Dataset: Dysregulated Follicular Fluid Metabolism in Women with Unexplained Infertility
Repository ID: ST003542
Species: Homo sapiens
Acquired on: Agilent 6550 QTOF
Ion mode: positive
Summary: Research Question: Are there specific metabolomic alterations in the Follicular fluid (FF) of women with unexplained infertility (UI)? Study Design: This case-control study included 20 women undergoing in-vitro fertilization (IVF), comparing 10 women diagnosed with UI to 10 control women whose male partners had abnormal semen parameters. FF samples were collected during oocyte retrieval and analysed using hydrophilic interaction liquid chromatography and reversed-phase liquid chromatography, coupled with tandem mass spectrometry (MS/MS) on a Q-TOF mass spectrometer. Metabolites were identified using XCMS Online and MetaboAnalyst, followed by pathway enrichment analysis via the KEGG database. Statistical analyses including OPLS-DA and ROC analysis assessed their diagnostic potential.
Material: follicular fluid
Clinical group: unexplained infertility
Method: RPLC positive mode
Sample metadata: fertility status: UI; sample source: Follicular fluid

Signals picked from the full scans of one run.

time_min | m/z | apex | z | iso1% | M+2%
2.27 | 196.1426 | 5.6e2 | - | - | -
2.27 | 244.1121 | 5.4e2 | - | - | -
2.27 | 132.8890 | 4.6e2 | - | - | -
2.31 | 183.1095 | 4.1e3 | - | - | -
2.31 | 207.1111 | 3.9e3 | - | - | -
2.31 | 215.1250 | 3.6e3 | - | - | -
2.31 | 154.0861 | 3.0e3 | - | - | -
2.31 | 137.0609 | 2.6e3 | - | - | -
2.31 | 158.0809 | 1.9e3 | - | - | -
2.31 | 260.1581 | 1.9e3 | - | - | -
2.31 | 253.1554 | 1.5e3 | - | - | -
2.31 | 155.1092 | 1.5e3 | - | - | -
2.31 | 314.1598 | 1.3e3 | - | - | -
2.31 | 191.0847 | 1.3e3 | - | - | -
2.31 | 209.1170 | 1.2e3 | - | - | -
2.31 | 191.1047 | 1.1e3 | - | - | -
2.31 | 318.1898 | 9.6e2 | - | - | -
2.31 | 290.1584 | 9.1e2 | - | - | -
2.31 | 140.1069 | 8.2e2 | - | - | -
2.31 | 176.0725 | 8.1e2 | - | - | -
2.31 | 283.1625 | 6.8e2 | - | - | -
2.31 | 345.2017 | 6.5e2 | - | - | -
2.31 | 267.1559 | 5.8e2 | - | - | -
2.31 | 193.0481 | 5.2e2 | - | - | -
2.31 | 225.0705 | 4.3e2 | - | - | -
2.31 | 270.1345 | 4.0e2 | - | - | -
2.34 | 139.0505 | 4.0e3 | - | - | -
2.34 | 134.0600 | 3.9e3 | - | - | -
2.34 | 271.1675 | 3.9e3 | 1 | 30 | -
2.34 | 121.0638 | 1.9e3 | - | - | -
2.34 | 225.1475 | 1.0e3 | - | - | -
2.34 | 240.1221 | 9.4e2 | - | - | -
2.34 | 126.0540 | 8.8e2 | - | - | -
2.34 | 175.0746 | 7.8e2 | - | - | -
2.34 | 203.0803 | 7.5e2 | - | - | -
2.34 | 212.1302 | 6.4e2 | - | - | -
2.34 | 292.1696 | 6.4e2 | - | - | -
2.34 | 217.1536 | 5.8e2 | - | - | -
2.34 | 190.0308 | 5.6e2 | - | - | -
2.34 | 154.1274 | 5.0e2 | - | - | -
